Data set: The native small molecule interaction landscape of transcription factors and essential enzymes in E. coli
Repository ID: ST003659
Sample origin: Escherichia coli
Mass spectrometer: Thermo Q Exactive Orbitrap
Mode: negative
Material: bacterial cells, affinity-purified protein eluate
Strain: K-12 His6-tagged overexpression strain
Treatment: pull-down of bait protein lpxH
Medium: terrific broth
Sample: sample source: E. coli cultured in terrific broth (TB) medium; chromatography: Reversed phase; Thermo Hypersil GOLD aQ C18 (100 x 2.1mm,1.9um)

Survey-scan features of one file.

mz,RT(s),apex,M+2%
154.013,569,1.0e5,-
573.268,569,9.3e4,-
339.144,569,9.1e4,-
677.549,570,1.2e5,-
275.150,570,1.1e5,-
301.165,571,1.2e5,-
303.108,571,1.2e5,-
339.290,575,1.1e5,-
212.092,575,9.6e4,-
491.322,575,8.3e4,-
195.102,576,1.0e5,-
325.165,576,9.1e4,-
179.045,577,1.1e5,-
203.092,577,8.9e4,-
157.032,577,8.1e4,-
581.317,578,7.3e4,-
169.069,579,1.1e5,-
271.154,579,8.3e4,-
479.285,581,7.7e4,-
193.061,584,9.4e4,-
130.050,584,8.5e4,-
227.165,585,9.4e4,-
477.342,586,1.2e5,-
551.343,586,1.1e5,-
143.047,586,1.1e5,-
274.137,586,1.1e5,-
724.329,586,1.1e5,-
355.176,586,1.1e5,-
649.419,586,1.0e5,-
139.006,586,9.0e4,-
180.988,588,8.0e4,-
510.299,591,9.4e4,-
415.197,591,8.0e4,-
154.013,592,1.1e5,-
581.318,592,9.8e4,-
313.174,592,9.4e4,-
226.108,592,8.0e4,-
267.087,593,9.8e4,-
271.013,596,1.0e5,-
